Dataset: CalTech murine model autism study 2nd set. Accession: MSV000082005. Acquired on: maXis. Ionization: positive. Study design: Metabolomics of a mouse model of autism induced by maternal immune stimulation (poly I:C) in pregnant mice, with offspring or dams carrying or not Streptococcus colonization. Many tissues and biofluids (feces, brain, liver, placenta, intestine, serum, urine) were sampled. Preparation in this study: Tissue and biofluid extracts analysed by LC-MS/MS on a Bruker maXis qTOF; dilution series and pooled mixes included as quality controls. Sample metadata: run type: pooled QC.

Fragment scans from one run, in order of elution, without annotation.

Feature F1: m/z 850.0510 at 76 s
807.9984(100)
850.0477(27)
809.0070(15)
655.9849(9)
675.9871(9)
451.9597(9)
431.9411(8)
660.6606(8)
672.7617(7)
663.9542(7)
810.0129(6)
547.8167(6)
641.3467(6)
439.2696(6)
563.9643(6)
498.8589(6)
292.9413(5)
643.9480(5)

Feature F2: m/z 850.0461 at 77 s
808.0064(100)
850.0391(41)
809.0065(24)
675.9725(20)
451.9450(16)
740.8542(15)
543.9479(13)
806.3164(12)
807.8260(11)
358.3126(11)
576.7490(11)
471.9536(10)
153.0058(10)
232.9224(9)
362.8631(9)
798.1519(9)
177.0509(8)
237.9437(8)

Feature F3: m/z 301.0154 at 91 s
221.0576(100)
186.0929(41)
185.0852(34)
223.0575(33)
301.0179(28)
276.0809(13)
187.0902(12)
184.0768(11)
219.0426(11)
120.9807(8)
242.0980(7)
299.1727(7)
222.0625(7)
186.9323(7)
207.0356(7)
284.0813(6)
108.0672(6)
204.0735(6)

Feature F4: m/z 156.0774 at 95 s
156.0769(100)
141.0611(19)
115.9544(12)
146.0290(11)
113.9598(6)
129.0180(6)
120.0225(5)

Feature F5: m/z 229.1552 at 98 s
229.1576(100)
116.0720(74)
86.0980(49)
183.1099(17)
114.9726(15)
163.9400(11)
128.9549(10)
186.9533(10)
204.9978(10)
207.1441(10)
116.0447(9)
119.0723(9)
143.0343(9)
184.0776(8)
212.1396(8)
204.0685(7)
145.9525(7)
167.1539(7)

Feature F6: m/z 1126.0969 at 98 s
205.0974(100)
188.0710(66)
922.0088(34)
206.1026(12)
146.0616(8)
923.0134(8)
189.0716(7)
170.0581(3)
789.9772(3)
159.0876(3)
792.2815(3)
944.0140(3)
805.0355(3)
600.5140(3)
609.0408(3)
815.7350(3)
574.0160(2)
616.9760(2)

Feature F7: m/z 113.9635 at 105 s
113.9629(100)
90.9474(54)

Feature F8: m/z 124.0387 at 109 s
124.0411(100)
113.9652(44)
106.0070(23)
100.0339(22)
90.9478(20)

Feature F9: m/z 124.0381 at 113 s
124.0392(100)
113.9641(10)
84.9686(8)
95.0817(5)
80.0501(3)

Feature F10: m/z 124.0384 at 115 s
124.0416(100)
80.0530(9)
78.0356(9)

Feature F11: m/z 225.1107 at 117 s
225.1078(100)
159.9698(17)
204.9682(8)
185.0791(8)
121.0659(7)
167.1045(7)
85.1025(7)
97.9697(7)
142.9509(7)
159.9484(7)
141.9608(6)
181.9633(6)
166.0506(6)
133.0352(5)
182.9518(5)
115.9775(4)
208.0581(4)

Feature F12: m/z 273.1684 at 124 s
273.1647(100)
147.1154(14)
140.9806(11)
239.0417(9)
149.0611(9)
216.0282(9)
195.1412(9)
202.0304(9)
188.9167(8)
208.9605(8)
168.0475(8)
229.0368(8)
230.9967(8)
156.0135(7)
99.9843(7)
144.0780(7)
205.0982(7)
209.9652(7)

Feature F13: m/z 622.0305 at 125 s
622.0300(100)
337.1052(22)
338.1064(10)
129.0998(9)
540.0174(8)
570.5335(7)
475.9969(6)
415.0179(6)
274.9340(6)
365.8727(6)
351.9541(5)
152.0727(5)
178.0611(5)
539.7017(5)
457.2458(5)
275.1157(5)
351.9281(5)
545.9483(5)

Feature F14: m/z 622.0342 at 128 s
622.0271(100)
321.1297(74)
322.1400(20)
245.9393(6)
337.1064(6)
540.0110(6)
204.9780(6)
225.9066(5)
356.9561(5)
187.9528(5)
415.9707(5)
558.0230(5)
203.9908(4)
290.9276(4)
245.9977(4)
265.7297(4)
517.4041(4)
289.9167(4)

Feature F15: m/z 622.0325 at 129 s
622.0248(100)
321.1327(32)
289.9458(14)
475.9924(10)
436.0531(9)
322.1364(7)
558.0149(7)
392.7333(7)
312.9494(6)
393.9836(6)
592.6543(6)
539.9955(6)
332.9470(6)
152.0736(5)
393.9565(5)
574.9980(5)
247.9332(5)
331.9500(5)

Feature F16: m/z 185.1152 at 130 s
185.1149(100)
163.1161(12)
181.1283(5)
124.0387(5)
97.9745(5)
145.0971(4)
152.0315(4)
145.9320(4)
99.0456(4)
183.1162(3)
124.0874(3)
160.9444(3)
162.0077(3)
95.0636(3)
181.0144(3)
146.0555(3)
163.9604(3)
127.0899(3)

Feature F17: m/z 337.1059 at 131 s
337.1050(100)
321.2014(10)
236.0380(10)
319.1583(10)
110.0228(10)
172.9385(9)
215.0114(9)
284.0789(9)
114.9196(8)
242.8691(8)
287.8362(7)
312.9207(7)
299.0147(7)
174.0043(6)
250.9735(6)
313.0958(5)
159.0636(5)
210.9053(5)

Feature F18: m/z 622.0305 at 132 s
622.0292(100)
309.9553(10)
455.9891(7)
250.9311(7)
520.1235(7)
351.9574(6)
477.9947(6)
273.9445(6)
97.0709(6)
311.3831(6)
237.9636(5)
475.9961(5)
540.0022(5)
344.0044(5)
493.9881(5)
129.0993(4)
310.9122(4)
620.5004(4)

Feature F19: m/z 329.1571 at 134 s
329.1579(100)
299.7445(22)
284.1513(7)
198.0072(6)
127.1103(6)
120.0804(6)
242.0098(5)
137.0869(5)
262.1154(5)
209.0959(5)
139.1139(4)
163.0787(4)
287.1694(4)
139.9056(4)
171.1480(4)
188.1049(4)
227.1167(4)
240.8424(4)

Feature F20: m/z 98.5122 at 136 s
87.0029(100)
96.0082(96)
89.0017(55)
95.0110(49)
95.9528(47)
96.0396(37)

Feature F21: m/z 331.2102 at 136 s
331.2103(100)
142.0891(5)
273.1580(5)
270.9425(4)
286.0894(4)
324.9734(4)
109.0964(4)
190.9550(4)
177.0062(4)
156.1002(3)
294.9037(3)
195.0726(3)
201.9588(3)
321.1129(3)
288.9768(3)
90.0523(3)
202.9586(3)
240.9066(3)

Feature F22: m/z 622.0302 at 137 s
622.0284(100)
540.0230(14)
476.0005(8)
617.4056(7)
620.3609(7)
370.0087(7)
263.0280(6)
304.9594(6)
283.0072(6)
405.9185(6)
601.6827(6)
230.9331(6)
135.1241(6)
187.1447(6)
556.2435(6)
455.9774(6)
184.9540(5)
194.0664(5)

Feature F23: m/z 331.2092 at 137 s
331.2124(100)
329.1971(20)
83.0880(15)
149.0589(13)
221.0374(10)
301.1278(9)
123.0618(9)
219.1341(9)
210.1116(9)
307.9112(8)
210.1915(8)
130.0548(8)
308.8817(8)
105.0358(7)
263.9587(7)
142.0897(6)
295.0080(6)
329.1608(6)

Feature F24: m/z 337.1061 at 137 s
337.1044(100)
335.0643(11)
334.9900(10)
176.9415(9)
276.2375(9)
133.0997(9)
169.0661(9)
250.9245(8)
299.0471(8)
288.0745(7)
321.8838(7)
294.2168(7)
150.0244(7)
264.0892(7)
122.0319(7)
123.0181(7)
183.0528(6)
281.0732(6)

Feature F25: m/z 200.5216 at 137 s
140.1425(100)
163.1441(67)
174.0295(43)
176.9753(39)
167.0580(31)
138.0018(29)
176.8258(27)
117.9592(25)
170.0488(24)
186.9276(23)
195.9879(22)
160.9536(21)
133.9675(19)
141.0717(19)
182.9645(19)
158.9633(16)

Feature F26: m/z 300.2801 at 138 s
300.2782(100)
140.1442(8)
235.1640(8)
95.0519(7)
264.0296(6)
209.1519(5)
149.0966(5)
221.9434(5)
256.7185(5)
279.0208(4)
187.1110(4)
130.0683(4)
264.2379(4)
239.0872(4)
275.2153(4)
86.9913(4)
235.9320(4)
272.8953(4)

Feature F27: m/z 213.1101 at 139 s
213.1105(100)
149.9413(21)
125.9873(17)
143.9940(16)
162.0096(14)
148.0352(8)
148.8436(7)
150.0130(7)
195.1267(7)
211.1498(7)
84.9604(6)
167.9462(6)
171.0075(6)
170.9343(6)
163.1540(5)
190.9711(5)
162.9907(5)
145.0421(4)

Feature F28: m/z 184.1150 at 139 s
161.0977(100)
159.9695(50)
184.1163(44)
141.9584(33)
179.1105(30)
131.9712(27)
163.1190(20)
113.9645(13)
172.0257(9)
151.0690(8)
162.0986(8)
139.1137(7)
95.0175(7)
125.0667(7)
75.0287(7)
144.1000(7)
97.9664(7)
146.9842(7)

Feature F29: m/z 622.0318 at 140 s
622.0269(100)
245.9374(7)
496.4545(6)
287.9427(6)
455.9799(6)
243.9441(5)
552.9952(5)
421.9724(5)
448.1151(5)
477.9923(5)
434.9798(5)
188.0081(4)
475.9909(4)
212.9908(4)
327.9718(4)
370.9675(4)
619.8121(4)
267.9433(4)

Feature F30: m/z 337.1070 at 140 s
337.1082(100)
331.2125(17)
335.1504(13)
320.7394(13)
244.8204(12)
263.0363(12)
303.1417(12)
149.0169(12)
282.8590(12)
316.9778(11)
201.0791(10)
243.0455(10)
316.2343(10)
129.0629(10)
242.8125(10)
172.9508(9)
239.0303(9)
246.0135(9)

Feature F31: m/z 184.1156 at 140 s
184.1154(100)
156.1415(82)
159.9689(70)
161.0996(47)
97.9680(31)
131.9742(29)
141.9596(27)
160.9715(24)
143.0891(21)
157.1406(19)
163.1166(18)
113.9651(15)
127.0913(15)
181.1209(14)
136.0560(13)
144.0003(12)
123.1181(12)
149.0174(11)

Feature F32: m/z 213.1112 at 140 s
213.1094(100)
144.0018(42)
84.9640(16)
186.0245(14)
172.9596(13)
109.0598(11)
149.9429(10)
179.1129(10)
105.0695(8)
125.9869(7)
169.9645(7)
131.9248(7)
162.0303(7)
197.1181(5)

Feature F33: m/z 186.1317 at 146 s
163.1163(100)
186.1309(50)
181.1288(44)
163.0021(29)
137.0596(24)
161.0302(22)
116.9728(22)
145.1031(19)
181.9546(19)
144.9652(18)
179.9623(16)
161.0606(15)
75.0263(14)
152.0832(13)
114.9748(13)
135.9362(13)
182.1322(13)
98.9835(12)

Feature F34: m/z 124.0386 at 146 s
124.0399(100)
80.0478(22)
100.0244(10)
118.9536(10)
78.0265(7)

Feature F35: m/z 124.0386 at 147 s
124.0388(100)
114.0387(7)
80.0478(5)
113.9654(4)
113.9527(4)
114.9661(4)
116.9743(4)

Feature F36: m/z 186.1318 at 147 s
163.1139(100)
186.1331(79)
181.1266(51)
127.0960(31)
164.1150(22)
145.1051(20)
163.9646(13)
161.0016(12)
124.0018(12)
75.0296(11)
147.0803(9)
162.9966(9)
103.0584(9)
121.0771(9)
135.0741(8)
144.9574(8)
146.1075(8)
117.9763(8)

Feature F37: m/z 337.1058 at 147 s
337.1039(100)
196.9733(10)
200.8567(10)
332.8531(9)
264.1384(9)
318.1520(8)
135.0038(8)
207.0680(8)
331.0482(8)
287.0916(7)
166.9278(6)
217.0542(6)
113.0571(6)
125.9825(6)
295.0165(6)
313.0554(6)
181.0855(5)
246.9203(5)

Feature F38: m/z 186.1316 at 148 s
163.1152(100)
186.1319(35)
145.1036(20)
181.1259(18)
182.1339(8)
165.0605(6)
181.9428(6)
118.9991(6)
145.9250(6)
144.9406(5)
166.0128(5)
118.9440(5)
143.9609(5)
144.1002(5)
93.0341(5)
167.0159(5)
163.0045(5)
84.0106(4)

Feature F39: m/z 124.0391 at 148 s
124.0393(100)
113.9640(19)
110.9750(10)
84.9604(7)
96.0820(6)
110.9970(6)
82.0276(6)

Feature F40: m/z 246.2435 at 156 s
246.2417(100)
168.9839(18)
235.0881(16)
189.0416(13)
206.0347(12)
177.9685(10)
197.9866(10)
225.8910(9)
200.9832(8)
228.2358(8)
229.0484(8)
205.0353(7)
241.3002(7)
221.1911(5)

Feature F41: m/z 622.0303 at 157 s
622.0286(100)
475.9970(15)
245.9351(11)
540.0011(9)
244.9264(8)
593.4983(8)
187.9119(7)
204.9764(7)
560.9987(6)
282.7210(6)
429.8907(6)
444.8771(6)
290.9352(6)
393.9828(6)
477.9725(5)
139.0603(5)
349.9681(5)
351.9563(5)

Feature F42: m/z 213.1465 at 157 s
213.1455(100)
131.9326(23)
149.9434(16)
167.0148(12)
125.9881(11)
155.0866(11)
87.0463(11)
161.1382(11)
172.9542(10)
190.9623(10)
197.1231(10)
195.1181(10)
166.0713(9)
185.0329(9)
143.9968(8)
168.9434(7)
162.0053(7)

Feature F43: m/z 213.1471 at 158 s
213.1462(100)
131.9300(30)
125.9960(27)
162.0142(16)
172.9574(15)
143.9888(13)
178.1388(12)
185.0777(11)
192.8163(10)
173.0224(10)
195.1377(10)
202.1418(10)
165.0706(9)
191.1652(9)
210.0329(9)
118.0359(8)
165.1254(8)
165.9534(7)

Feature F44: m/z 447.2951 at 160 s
447.2969(100)
252.0863(8)
312.9793(8)
334.9218(7)
418.0132(7)
412.1804(6)
225.1411(5)
328.9903(5)
275.9922(5)
409.9182(5)
445.2815(5)
280.9428(5)
331.2124(5)
407.1593(5)
215.0387(4)
241.1308(4)
356.8437(4)
162.9715(4)

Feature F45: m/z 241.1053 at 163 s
241.1040(100)
134.0715(12)
139.0559(11)
200.0064(10)
220.0423(9)
223.1484(8)
209.0281(7)
184.2109(6)
224.9632(6)
185.0140(6)
222.1900(4)

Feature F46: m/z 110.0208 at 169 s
87.0052(100)
99.0167(60)
96.0084(54)
95.9935(23)
105.0161(23)
97.0026(16)

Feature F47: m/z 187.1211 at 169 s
187.1199(100)
165.0769(14)
181.9553(13)
142.9957(6)
128.9510(6)
127.1002(5)
184.0714(5)
135.9506(5)
166.0014(5)
165.1099(4)
102.9685(4)
144.9261(4)
145.9559(4)
152.0696(4)
168.0640(4)
181.1178(4)
163.9440(4)
162.0047(3)

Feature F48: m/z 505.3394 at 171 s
393.0086(100)
227.9698(94)
345.0101(88)
416.9841(85)
502.9796(82)
204.0883(79)
138.0541(76)
310.9958(76)
379.0031(76)
389.0294(76)
440.5336(76)
249.0189(74)
288.9924(71)
361.0668(65)
220.8629(62)
396.0171(62)
438.8673(62)
259.9648(56)

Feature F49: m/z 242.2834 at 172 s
242.2798(100)
214.9585(16)
181.9983(15)
142.9384(14)
194.9717(13)
220.9984(11)
215.0380(10)
207.0328(10)
205.1145(9)
194.0015(8)
200.2022(8)
214.9867(7)
225.8603(7)
182.1951(5)
199.1160(5)

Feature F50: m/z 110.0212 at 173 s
87.0050(100)
99.0118(62)
96.0108(14)
87.0363(12)
77.9988(12)
110.0202(11)
86.8876(10)
98.0137(6)

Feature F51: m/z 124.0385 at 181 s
124.0392(100)
102.9721(4)

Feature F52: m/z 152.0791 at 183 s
129.0619(100)
138.0698(57)
133.0541(27)
139.9793(24)
110.0130(24)
146.0390(24)
115.9724(22)
120.0587(20)
145.8551(18)
124.0458(17)
111.9663(17)
126.0458(17)
146.9987(16)
78.9856(16)
100.9882(16)
149.9866(13)
82.0677(13)
101.0326(13)

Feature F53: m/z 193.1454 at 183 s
83.0736(100)
84.0795(31)
138.1268(28)
82.0639(13)
139.1285(10)
173.0790(9)
84.9577(6)
100.0768(6)
146.9985(6)
138.0243(6)
161.0505(6)
170.0787(6)
181.1763(5)
156.0676(5)
121.1020(5)
174.0569(5)
150.9361(5)
155.9836(5)

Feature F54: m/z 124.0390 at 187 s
124.0377(100)
114.9622(6)
96.0450(6)

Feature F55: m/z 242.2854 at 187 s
226.2551(100)
230.9324(41)
187.0270(40)
168.1140(36)
226.9910(34)
85.1046(33)
236.2763(33)
123.0758(29)
219.9708(29)
175.0259(26)
183.1344(20)
209.1291(15)

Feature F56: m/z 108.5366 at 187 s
96.0112(100)
99.0175(85)
87.0020(43)

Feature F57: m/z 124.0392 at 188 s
124.0394(100)
113.9582(5)

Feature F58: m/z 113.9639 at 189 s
113.9649(100)
90.9456(28)
106.0117(26)
112.0250(19)
106.1328(12)

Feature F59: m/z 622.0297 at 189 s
622.0307(100)
210.9085(10)
246.8724(10)
289.9351(9)
393.9729(9)
437.2034(9)
93.0717(8)
280.0802(8)
576.0037(8)
311.1491(8)
477.9851(8)
463.0663(7)
215.0630(7)
229.9436(7)
306.0018(7)
310.9358(7)
158.9489(7)
376.9925(6)

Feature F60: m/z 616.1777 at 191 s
616.1790(100)
557.1631(34)
498.1506(19)
558.1690(14)
614.1850(10)
497.1449(6)
499.1501(5)
555.1704(4)
558.2214(2)
559.1682(2)
468.1039(2)
161.0388(2)
500.1740(2)
437.1899(1)
500.1395(1)
511.1523(1)
568.0129(1)
207.9531(1)
